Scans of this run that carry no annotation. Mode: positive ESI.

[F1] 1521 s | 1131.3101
147.0654,0.260
149.0446,0.825
221.0841,1.000
225.0426,0.657
239.0947,0.298
281.0509,0.828
282.0512,0.366
283.0479,0.252
285.0091,0.375
299.0611,0.503
341.0171,0.564
342.0175,0.363
343.0152,0.292
355.0693,0.629
356.0700,0.478
357.0668,0.286
359.0279,0.415
360.0288,0.259

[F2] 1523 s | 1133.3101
149.0447,1.000
221.0842,0.969
222.0851,0.449
223.0802,0.432
225.0428,0.717
227.0392,0.366
281.0511,0.782
282.0516,0.488
283.0481,0.549
285.0082,0.353
299.0608,0.480
341.0167,0.511
342.0178,0.491
343.0149,0.703
355.0697,0.486
356.0708,0.461
357.0672,0.658
361.0260,0.361

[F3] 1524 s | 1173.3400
518.5734,0.302
585.8584,0.268
697.4755,0.244
866.7852,0.368
888.5427,0.430
907.1248,0.231
920.6371,0.142
921.5151,0.247
956.8613,0.557
988.7639,0.331
999.9770,0.326
1084.9727,0.679
1109.6760,0.207
1120.5505,0.382
1122.2078,0.206
1128.8185,0.396
1131.7361,0.440
1155.2371,1.000

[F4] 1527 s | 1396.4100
607.2167,0.015
681.1327,0.015
755.2422,0.021
829.3378,0.013
903.3098,0.029
977.1271,0.015
1051.1259,0.047
1125.1707,0.148
1333.2710,0.021
1345.2878,0.013
1346.5438,0.274
1347.2913,1.000
1347.9443,0.023

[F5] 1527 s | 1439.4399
535.6838,0.492
744.5024,0.545
839.3866,0.648
849.0765,0.627
922.6393,0.749
1090.8782,0.575
1207.1598,0.620
1251.2079,0.984
1269.5369,0.663
1281.1733,0.569
1307.1665,0.604
1354.9751,0.866
1376.0681,0.773
1396.6541,0.887
1403.2156,0.721
1419.9230,0.631
1420.9011,0.740
1422.5339,1.000

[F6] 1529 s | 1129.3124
147.0652,0.234
149.0446,0.792
207.0321,0.287
221.0840,0.974
225.0430,0.562
239.0938,0.356
266.9981,0.274
281.0509,1.000
282.0516,0.277
285.0093,0.396
299.0608,0.639
341.0167,0.930
342.0188,0.354
355.0689,0.810
356.0683,0.378
359.0277,0.579
400.9838,0.283
415.0355,0.227

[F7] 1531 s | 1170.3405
488.4261,0.228
603.3755,0.221
654.6740,0.234
752.7872,0.234
778.4758,0.201
815.5847,0.261
873.6294,0.382
925.2203,0.170
968.8074,0.426
1054.5693,0.231
1068.6835,0.295
1110.8372,0.167
1111.8993,0.240
1119.6318,0.171
1122.9852,0.300
1124.7529,0.204
1126.9713,0.191
1153.6716,1.000

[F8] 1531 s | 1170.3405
341.1715,0.251
417.4630,0.297
691.3769,0.261
858.0527,0.316
869.6434,0.325
888.0182,0.204
924.8651,0.117
951.7089,0.121
986.9855,0.221
1035.9561,0.259
1082.0286,0.345
1097.2332,0.208
1112.8129,0.126
1114.1727,0.250
1117.8105,0.125
1125.9750,0.157
1151.9094,0.241
1152.8605,1.000

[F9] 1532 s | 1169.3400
649.4306,0.110
782.4966,0.111
820.8548,0.140
849.5475,0.135
909.9905,0.130
950.9396,0.141
980.9420,0.098
1037.1617,0.091
1063.0267,0.087
1067.0817,0.137
1079.6676,0.117
1081.1301,0.137
1082.0574,0.127
1109.2489,0.501
1111.0916,0.141
1150.9401,0.485
1151.8413,1.000
1160.4999,0.157

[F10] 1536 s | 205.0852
80.9809,0.013
104.0432,0.116
105.1337,0.064
117.0532,0.013
118.9614,0.019
121.1467,0.015
145.0745,0.021
148.9991,1.000
163.1427,0.067
163.9740,0.020
177.0844,0.019
187.1579,0.107
190.0974,0.018

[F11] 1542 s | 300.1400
106.0509,0.151
141.1654,0.066
150.1754,0.072
165.9230,0.086
168.1373,0.072
182.1140,0.084
187.1238,0.064
223.0371,0.410
225.1392,0.075
230.1200,0.074
239.1943,0.139
240.1527,0.246
245.1164,0.172
254.2875,0.089
259.1379,0.074
266.2560,0.083
282.3395,1.000
283.1386,0.748

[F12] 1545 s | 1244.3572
897.6072,0.071
899.1051,0.195
1112.9500,0.155
1188.1843,0.180
1200.1305,0.050
1201.0665,0.158
1208.2336,0.170
1227.0172,1.000
1228.0278,0.412

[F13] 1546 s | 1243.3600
699.3578,0.150
831.5834,0.148
921.6299,0.116
923.6379,0.104
952.9678,0.093
1110.8055,0.132
1113.1920,0.242
1139.2104,0.103
1142.0634,0.107
1143.0317,0.091
1168.5640,0.113
1199.0543,0.156
1206.9272,0.171
1209.8839,0.127
1210.9760,0.106
1224.9485,0.703
1225.8003,1.000
1226.8031,0.095

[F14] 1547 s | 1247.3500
353.1991,0.131
370.9841,0.171
676.3751,0.146
909.5884,0.141
950.9161,0.238
955.0242,0.072
969.6285,0.150
972.5585,0.085
1028.8531,0.166
1107.6860,0.315
1142.0101,0.117
1189.7902,0.285
1193.8707,0.139
1208.8345,0.200
1213.6282,0.166
1228.7697,1.000
1229.8188,0.437

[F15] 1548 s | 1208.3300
280.9351,0.380
282.0474,0.258
282.9612,0.372
342.0279,0.228
342.9367,0.419
354.9512,0.361
356.0063,0.316
357.0362,0.778
357.9987,0.402
358.9360,0.236
428.9871,0.456
429.9614,0.349
430.9670,1.000
432.0679,0.742
433.0627,0.459
505.1223,0.461
506.0132,0.338
507.0698,0.218

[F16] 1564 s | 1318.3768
539.1145,1.000
540.0365,0.081
741.6290,0.095
751.1277,0.484
830.5229,0.160
981.2375,0.175
995.9020,0.125
997.6463,0.189
998.5068,0.057
1013.6288,0.265
1259.6526,0.054
1266.6490,0.289
1277.9034,0.258
1300.0859,0.240

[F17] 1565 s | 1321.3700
541.4362,0.209
593.3465,0.456
726.8195,0.472
927.0956,0.689
928.8575,0.907
947.8970,0.575
1059.8888,0.353
1062.2620,0.488
1107.0009,0.281
1262.2350,0.304
1263.2893,1.000
1275.8773,0.288
1304.1094,0.368
1305.7612,0.691

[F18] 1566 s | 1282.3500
281.1641,0.276
283.1084,0.275
341.0947,0.324
355.0778,0.524
356.1818,0.453
357.0905,1.000
358.1335,0.437
359.1248,0.349
429.0732,0.460
430.0358,0.598
431.2077,0.500
432.0764,0.284
433.0297,0.300
505.0781,0.345
506.1552,0.426
507.0291,0.213
947.7094,0.571
1264.5900,0.219

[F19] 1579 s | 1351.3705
147.0655,0.261
149.0447,0.843
207.0319,0.359
221.0841,0.990
225.0424,0.745
239.0943,0.210
266.9984,0.328
281.0511,1.000
282.0516,0.222
285.0095,0.453
299.0616,0.608
341.0176,0.714
344.9775,0.198
355.0694,0.611
356.0691,0.253
359.0285,0.436
400.9843,0.278
415.0364,0.257

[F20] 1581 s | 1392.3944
600.7832,0.507
761.6788,0.258
1045.2542,0.485
1111.7018,0.658
1219.2744,0.371
1252.1211,0.785
1255.6050,1.000
1261.3916,0.233
1333.2618,0.253
1333.8927,0.534
1346.8368,0.142
1375.0438,0.184

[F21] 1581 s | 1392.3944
1043.8771,0.114
1178.3307,0.061
1220.8597,0.139
1248.9266,0.124
1327.1272,0.693
1335.1367,0.419
1374.5620,1.000

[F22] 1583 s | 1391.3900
696.7850,0.185
969.5822,0.108
1221.7950,0.502
1279.9319,0.224
1295.9102,0.531
1325.8223,1.000
1331.1172,0.178
1355.3754,0.483
1373.2170,0.343
1374.1992,0.284

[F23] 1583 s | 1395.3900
867.6016,0.311
1223.1469,0.466
1263.9713,0.849
1307.3048,0.186
1332.0690,0.252
1333.1256,0.197
1376.4681,0.267
1387.2543,1.000

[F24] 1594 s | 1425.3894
147.0651,0.194
149.0446,0.746
207.0317,0.238
221.0840,1.000
225.0423,0.726
239.0948,0.209
266.9986,0.270
281.0503,0.754
282.0507,0.234
285.0091,0.407
299.0608,0.446
341.0173,0.612
342.0161,0.167
344.9749,0.160
355.0685,0.573
356.0684,0.162
359.0276,0.453
400.9827,0.270

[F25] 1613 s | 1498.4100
326.6656,0.079
340.9276,0.699
345.1146,0.087
354.9344,0.521
368.9597,0.247
401.0841,0.066
428.9720,1.000
445.0030,0.154
502.9114,0.376
577.3406,0.072
871.9360,0.090
1020.9473,0.097
1384.5670,0.075
1409.1670,0.178
1450.0469,0.240
1453.3022,0.105
1465.2021,0.059
1480.0797,0.370

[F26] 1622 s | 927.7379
327.2506,0.027
597.5244,0.309
598.5351,0.049
601.5298,0.076
621.5723,0.034
623.5282,0.930
624.5259,0.101
625.5579,0.105
645.5151,1.000
646.5546,0.133
647.5167,0.998
648.4902,0.133
649.5362,0.039
671.5380,0.390
672.4838,0.044
673.5228,0.081
909.8455,0.080
910.7488,0.033

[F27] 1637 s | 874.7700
573.4278,0.042
574.4301,0.133
575.4580,0.224
576.4808,0.268
577.4425,0.284
578.4371,0.084
579.4621,0.092
599.4391,0.061
600.4186,0.216
601.4279,0.298
602.4458,0.100
603.4632,0.108
604.4600,0.012
605.5261,0.018
839.6516,0.103
857.6271,1.000

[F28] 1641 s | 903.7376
597.4657,0.022
599.4971,0.050
600.5311,0.013
601.5203,0.042
602.5606,0.017
603.5510,0.043
604.5447,0.011
619.4836,0.031
621.4995,0.596
622.4816,0.082
623.4783,0.415
624.4760,0.056
625.5037,0.270
626.4818,0.033
647.5677,0.031
885.7749,0.021
886.8443,0.016
903.7302,1.000

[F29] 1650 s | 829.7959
145.8758,0.049
197.7758,0.043
214.8030,0.045
225.2215,0.128
253.1044,0.048
272.2975,0.062
295.9836,0.046
308.2532,0.045
468.0442,0.049
523.4703,0.458
570.5469,1.000
583.6039,0.047
642.7887,0.052
649.9766,0.057
714.8547,0.057
769.3298,0.063

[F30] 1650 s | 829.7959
523.5638,0.625
524.4636,0.228
570.6055,1.000
571.3377,0.595
812.7155,0.074
813.7156,0.034

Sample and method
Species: Homo sapiens
Mass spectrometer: LTQ Velos ETD
Study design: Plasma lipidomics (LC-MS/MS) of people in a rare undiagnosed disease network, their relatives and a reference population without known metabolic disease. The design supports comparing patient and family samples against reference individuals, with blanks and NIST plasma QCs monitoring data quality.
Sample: method: LC-MS/MS lipidomics positive mode; material: blood plasma; clinical group: undiagnosed disease network participant (proband or relative)
Study: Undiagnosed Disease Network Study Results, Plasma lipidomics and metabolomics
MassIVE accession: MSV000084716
